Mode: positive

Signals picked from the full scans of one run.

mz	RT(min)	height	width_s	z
163.996	12.45	8.1e0	2	-
182.969	12.46	3.0e1	9	-
495.380	12.46	9.1e0	6	-
142.991	12.47	1.3e1	14	-
144.997	12.47	6.1e0	4	-
128.959	12.47	2.5e1	5	-
145.957	12.48	1.5e1	3	-
130.008	12.48	6.5e0	11	-
113.019	12.49	2.6e1	2	-
480.311	12.50	1.9e1	5	-
100.013	12.50	1.6e1	18	-
600.479	12.51	1.2e1	3	-
279.166	12.51	8.1e0	5	-
100.961	12.51	8.1e0	7	-
184.986	12.52	3.9e1	8	-
138.993	12.52	6.0e0	4	-
113.016	12.52	2.2e1	4	-
254.919	12.52	7.1e0	2	-
407.356	12.52	6.1e0	4	-
512.430	12.53	3.6e1	6	-
111.984	12.53	1.3e1	7	-
102.506	12.53	5.1e0	7	-
137.963	12.54	8.1e0	5	-
149.028	12.55	2.2e1	6	-
126.966	12.55	8.1e0	4	-
114.014	12.55	6.1e0	9	-
512.421	12.57	3.4e1	13	-
517.377	12.57	2.6e1	12	-
144.981	12.57	8.5e0	4	-
101.015	12.57	6.1e0	5	-
101.966	12.57	6.1e0	6	-
407.346	12.59	1.3e1	4	-
140.999	12.60	2.5e1	5	-
223.993	12.60	1.7e1	11	-
115.970	12.61	2.4e1	8	-
140.962	12.61	1.1e1	7	-
113.968	12.63	3.0e1	7	-
108.963	12.63	7.1e0	5	-
124.965	12.63	5.2e0	3	-
468.405	12.63	3.3e1	4	-
433.242	12.63	9.1e0	5	-
223.996	12.64	1.8e1	4	-
167.995	12.64	1.0e1	6	-
101.507	12.65	1.3e1	8	-
113.019	12.66	2.3e1	3	-
125.965	12.66	9.1e0	5	-
622.398	12.66	7.1e0	4	-
335.268	12.67	2.0e1	2	-
561.410	12.67	1.0e1	6	-
263.246	12.67	7.1e0	5	-
473.350	12.68	4.4e1	7	-
241.891	12.68	2.4e1	10	-
100.966	12.68	6.1e0	6	-
469.397	12.68	1.2e1	4	-
509.294	12.70	3.9e1	9	1
338.283	12.70	2.9e1	3	-
243.889	12.70	2.3e1	5	-
313.905	12.70	8.1e0	4	-
114.016	12.70	7.1e0	5	-
113.965	12.71	3.6e1	7	-
438.390	12.72	1.8e1	3	-
113.014	12.73	2.2e1	3	-
565.218	12.73	1.7e1	8	-
138.984	12.73	1.5e1	6	-
468.391	12.74	3.2e1	9	-
424.367	12.74	2.0e1	7	-
112.964	12.74	8.1e0	4	-
491.286	12.74	2.9e1	4	-
258.908	12.74	1.0e1	4	-
338.289	12.75	3.1e1	4	-
110.021	12.75	2.7e1	12	-
241.890	12.75	2.6e1	7	-
394.353	12.75	1.3e1	3	-
101.513	12.75	1.0e1	5	-
125.971	12.75	8.5e0	4	-
137.971	12.76	1.6e1	4	-
111.982	12.76	1.1e1	7	-
169.984	12.76	8.1e0	4	-
113.017	12.77	2.9e1	13	-
101.505	12.77	9.1e0	4	-
284.918	12.78	1.0e1	4	-
380.349	12.78	1.0e1	3	-
184.990	12.79	4.9e1	22	-
338.281	12.79	2.3e1	4	-
113.967	12.79	3.3e1	6	-
143.960	12.79	3.2e1	3	-
473.359	12.79	3.0e1	3	-
143.964	12.80	4.4e1	8	-
115.968	12.81	3.1e1	8	-
363.312	12.81	2.8e1	5	-
126.963	12.81	5.1e0	4	-
158.962	12.83	3.7e1	7	-
335.267	12.83	1.5e1	4	-
492.272	12.84	5.1e0	3	-
117.960	12.85	1.2e1	9	-
102.127	12.85	6.1e0	4	-
137.967	12.85	1.3e1	7	-
245.879	12.86	9.1e0	3	-
509.301	12.87	2.8e1	3	-
112.519	12.87	2.8e1	26	-
143.961	12.89	3.8e1	5	-
101.070	12.89	1.4e1	6	-
386.295	12.89	1.1e1	3	-
812.471	12.89	6.1e0	5	-
473.258	12.90	1.1e1	3	-
424.382	12.90	1.6e1	3	-
149.029	12.90	1.0e1	8	-
678.492	12.90	6.1e0	4	-
144.987	12.91	1.2e1	9	-
113.967	12.92	3.0e1	19	-
128.956	12.92	1.6e1	6	-
509.293	12.93	2.2e1	2	-
145.955	12.93	1.6e1	6	-
241.886	12.95	2.1e1	10	-
141.985	12.96	3.3e1	5	-
115.969	12.96	2.5e1	5	-
156.992	12.96	1.2e1	4	-
110.522	12.96	6.1e0	6	-
451.391	12.98	9.1e0	4	-
471.246	12.98	8.7e0	4	-
429.329	12.99	3.7e1	4	-
124.968	12.99	9.1e0	7	-
386.310	12.99	8.1e0	3	-
143.963	13.00	4.1e1	9	-
531.268	13.01	8.1e0	6	-
146.985	13.01	7.1e0	3	-
350.340	13.01	9.1e0	5	-
614.493	13.01	9.1e0	6	-
244.896	13.01	7.1e0	6	-
590.439	13.01	7.1e0	5	-
115.969	13.02	2.7e1	14	-
549.407	13.02	8.1e0	5	-
110.020	13.03	3.0e1	23	-
101.012	13.03	8.1e0	7	-
130.968	13.04	1.2e1	7	-
512.422	13.04	9.1e0	3	-
338.289	13.05	4.7e1	4	-
113.017	13.05	2.7e1	20	-
435.258	13.05	2.6e1	12	-
112.520	13.05	2.6e1	17	-
394.367	13.05	1.7e1	4	-
570.458	13.06	1.7e1	4	-
418.251	13.07	1.3e1	3	-
256.916	13.07	1.1e1	5	-
546.421	13.07	1.0e1	5	-
115.966	13.08	3.1e1	14	-
154.993	13.08	1.4e1	4	-
149.951	13.08	7.2e0	2	-
417.243	13.09	4.1e1	10	-
141.000	13.09	2.9e1	3	-
145.957	13.10	2.2e1	10	-
223.996	13.10	1.9e1	3	-
100.015	13.10	1.9e1	6	-
509.292	13.11	2.3e1	4	-
101.512	13.11	1.1e1	4	-
530.181	13.11	6.1e0	4	-
243.893	13.12	2.8e1	4	-
158.963	13.12	2.6e1	3	-
526.439	13.12	1.6e1	3	-
531.403	13.12	2.3e1	8	-
158.005	13.12	6.1e0	2	-
140.956	13.13	1.2e1	5	-
142.990	13.13	1.1e1	5	-
429.338	13.14	1.3e1	4	-
101.073	13.15	1.3e1	7	-
590.421	13.15	9.1e0	5	-
229.151	13.16	5.1e0	4	-
493.174	13.17	1.6e1	3	-
100.964	13.17	6.0e0	5	-
117.963	13.18	1.2e1	5	-
509.411	13.18	8.4e0	5	-
101.968	13.18	6.1e0	5	-
143.965	13.18	4.2e1	6	-
313.909	13.19	8.1e0	5	-
354.939	13.19	8.1e0	4	-
182.972	13.20	3.5e1	5	-
158.967	13.20	3.0e1	10	-
138.977	13.20	1.0e1	4	-
153.961	13.20	9.6e0	4	-
145.956	13.22	2.0e1	4	-
526.444	13.23	2.4e1	9	-
531.390	13.23	2.1e1	9	-
102.129	13.23	9.1e0	9	-
487.372	13.23	1.8e1	5	-
493.177	13.23	1.2e1	3	-
527.439	13.23	8.0e0	3	-
451.158	13.23	7.1e0	3	-
540.202	13.25	2.6e1	9	-
241.887	13.25	2.3e1	4	-
491.291	13.25	2.2e1	6	-
418.247	13.25	1.3e1	3	-
140.996	13.26	3.4e1	27	-
473.273	13.26	2.1e1	4	-
154.976	13.26	2.0e1	4	-
263.241	13.26	1.7e1	5	-
339.294	13.26	7.8e0	7	-
570.460	13.27	1.4e1	5	-
117.968	13.27	1.1e1	4	-
184.992	13.28	4.6e1	5	-
263.244	13.28	1.5e1	5	-
128.954	13.28	1.0e1	4	-
966.553	13.29	2.1e1	8	-
917.530	13.29	1.9e1	10	1
780.313	13.29	5.1e0	4	-
537.198	13.29	3.8e1	14	1
448.256	13.29	3.5e1	9	-
290.609	13.29	3.3e1	3	-
580.212	13.29	1.6e1	5	-
286.906	13.29	1.2e1	4	-
115.964	13.30	3.1e1	5	-
541.193	13.31	4.2e1	7	-
965.543	13.31	4.1e1	12	-
639.128	13.31	1.7e1	8	-
682.121	13.31	5.1e0	6	-
531.403	13.32	1.5e1	5	-
291.119	13.33	1.6e1	3	-
100.014	13.33	1.5e1	9	-
117.963	13.33	1.0e1	3	-
163.989	13.33	6.1e0	7	-
578.211	13.34	2.8e1	8	-
128.959	13.34	9.1e0	5	-
511.732	13.34	8.1e0	9	-
113.520	13.34	7.1e0	4	-
641.116	13.34	1.6e1	5	-
223.991	13.34	1.4e1	3	-
101.510	13.34	1.0e1	5	-
507.280	13.34	6.1e0	3	-
112.516	13.35	2.4e1	7	-
113.967	13.35	1.9e1	2	-
313.274	13.35	1.8e1	4	-
711.204	13.37	1.5e1	6	-
418.262	13.37	1.4e1	3	-
578.199	13.38	2.7e1	5	-
100.009	13.38	1.3e1	3	-
141.963	13.39	2.2e1	9	-
1021.469	13.39	1.2e1	4	-
466.275	13.40	4.2e1	4	-
182.968	13.40	3.0e1	3	-
158.960	13.40	2.3e1	5	-
506.258	13.40	1.9e1	4	-
473.280	13.40	1.1e1	5	-
256.923	13.40	1.1e1	5	-
111.116	13.40	6.1e0	4	-
435.267	13.40	1.9e1	5	-
526.438	13.40	1.8e1	5	-
263.239	13.40	1.6e1	4	-
417.249	13.41	3.5e1	5	-
487.368	13.41	2.7e1	9	-
536.204	13.41	2.1e1	4	-
465.406	13.41	7.1e0	3	-
245.890	13.42	1.5e1	7	-
289.611	13.42	6.1e0	7	-
448.262	13.43	3.4e1	16	-
639.141	13.43	1.8e1	7	-
436.268	13.43	5.1e0	7	-
638.120	13.43	5.1e0	5	-
418.250	13.44	1.4e1	3	-
286.916	13.44	1.0e1	3	-
101.505	13.44	8.3e0	6	-
290.613	13.45	2.9e1	5	-
966.531	13.45	2.1e1	5	-
467.264	13.45	1.3e1	7	-
184.988	13.45	4.6e1	15	-
112.520	13.45	2.6e1	5	-
466.269	13.46	3.7e1	4	-
158.967	13.46	2.1e1	7	-
102.129	13.46	6.1e0	5	-
399.316	13.46	5.6e0	5	-
101.966	13.46	5.1e0	4	-
917.523	13.47	1.7e1	3	-
128.957	13.47	9.1e0	6	-
160.985	13.47	7.1e0	4	-
130.967	13.47	6.4e0	5	-
506.261	13.48	1.4e1	3	-
101.074	13.48	1.4e1	4	-
510.312	13.48	5.1e0	5	-
186.985	13.49	2.7e1	8	-
540.200	13.49	2.6e1	4	-
142.997	13.49	1.8e1	3	-
542.202	13.49	1.2e1	4	-
339.282	13.49	9.2e0	3	-
967.551	13.49	6.1e0	4	-
300.981	13.50	2.0e1	6	-
113.520	13.50	8.1e0	5	-
271.096	13.51	1.9e1	7	-
125.972	13.51	9.1e0	3	-
541.199	13.51	3.6e1	6	-
965.553	13.51	2.3e1	10	-
241.890	13.51	2.1e1	8	-
245.882	13.51	1.8e1	5	-
466.273	13.52	3.9e1	6	-
536.196	13.52	2.1e1	8	-
291.613	13.52	2.0e1	8	-
165.993	13.52	1.8e1	3	-
124.964	13.52	6.1e0	4	-
113.967	13.53	2.3e1	11	-
304.979	13.53	1.8e1	3	-
144.988	13.53	1.5e1	5	-
526.422	13.53	9.9e0	4	-
112.517	13.55	2.8e1	3	-
100.014	13.55	1.8e1	10	-
178.996	13.55	9.1e0	10	-
302.982	13.56	4.4e1	7	-
113.017	13.56	3.5e1	49	-
143.962	13.56	4.9e1	29	-
270.102	13.56	4.7e1	11	-
112.960	13.56	7.3e0	5	-
145.958	13.57	1.6e1	5	-
100.964	13.57	6.1e0	6	-
110.518	13.57	5.1e0	4	-
101.011	13.58	1.0e1	9	-
421.358	13.58	8.7e0	4	-
186.951	13.58	8.1e0	4	-
573.190	13.58	6.1e0	4	-
417.248	13.59	3.4e1	11	-
128.955	13.59	1.0e1	13	-
110.518	13.59	5.1e0	4	-
506.262	13.60	1.8e1	4	-
165.989	13.60	1.7e1	7	-
338.282	13.60	1.2e1	5	-
101.509	13.60	1.1e1	3	-
449.276	13.60	7.1e0	6	-
290.614	13.61	3.3e1	4	-
491.176	13.61	1.3e1	8	-
137.965	13.61	9.1e0	7	-
114.017	13.61	8.3e0	6	-
144.983	13.62	1.3e1	4	-
543.187	13.62	9.1e0	5	-
578.210	13.63	1.9e1	4	-
966.542	13.64	1.1e1	5	-
538.204	13.64	1.0e1	5	-
101.007	13.64	6.1e0	5	-
487.365	13.66	1.1e1	2	-
333.149	13.67	1.5e1	5	-
467.280	13.67	1.2e1	2	-
506.250	13.67	1.5e1	3	-
491.295	13.67	1.3e1	4	-
141.982	13.68	4.0e1	6	-
112.520	13.68	3.5e1	26	-
834.627	13.68	7.1e0	4	-
290.610	13.69	3.1e1	3	-
271.095	13.69	1.9e1	6	-
542.206	13.69	1.1e1	5	-
302.986	13.70	4.8e1	4	-
639.128	13.70	1.7e1	4	-
101.506	13.70	9.1e0	6	-
584.469	13.70	8.9e0	4	-
110.020	13.71	2.7e1	24	-
304.974	13.71	1.9e1	8	-
966.552	13.71	1.4e1	6	-
140.998	13.72	3.8e1	17	-
156.998	13.73	1.3e1	4	-
245.237	13.73	8.1e0	3	-
101.014	13.73	1.2e1	3	-
526.441	13.73	8.9e0	7	-
102.094	13.73	7.9e0	5	-
304.983	13.74	1.5e1	5	-
270.098	13.75	3.1e1	5	-
290.615	13.75	3.1e1	6	-
154.971	13.75	1.9e1	11	-
165.992	13.75	1.8e1	4	-
114.014	13.75	7.9e0	7	-
578.204	13.76	1.4e1	3	-
407.334	13.76	7.1e0	3	-
506.268	13.77	1.7e1	4	-
468.400	13.77	8.1e0	4	-
243.889	13.78	3.3e1	8	-
137.969	13.78	1.3e1	12	-
570.446	13.78	7.1e0	5	-
417.243	13.79	2.7e1	5	-
158.962	13.79	1.9e1	3	-
658.518	13.79	1.4e1	4	-
141.986	13.80	4.3e1	3	-
142.992	13.80	1.5e1	2	-
491.182	13.80	1.2e1	5	-
707.504	13.80	9.1e0	3	-
790.588	13.81	1.0e1	2	-
542.207	13.82	8.1e0	4	-
417.251	13.83	3.3e1	6	-
145.961	13.83	2.2e1	4	-
117.961	13.83	1.1e1	24	-
112.091	13.83	5.6e0	4	-
747.586	13.83	5.1e0	5	-
223.995	13.83	2.2e1	3	-
115.969	13.83	2.1e1	7	-
270.605	13.85	5.1e0	4	-
101.510	13.86	1.4e1	5	-
263.236	13.87	1.3e1	7	-
101.011	13.88	1.1e1	4	-
100.960	13.89	1.0e1	4	-
115.966	13.89	2.8e1	22	-
138.979	13.89	1.2e1	3	-
113.970	13.89	1.0e1	3	-
466.271	13.90	6.1e0	5	-
100.011	13.91	2.7e1	18	-
145.956	13.91	2.1e1	3	-
243.886	13.92	4.2e1	8	-
140.996	13.92	3.9e1	15	-
245.885	13.93	2.5e1	4	-
256.924	13.93	1.4e1	6	-
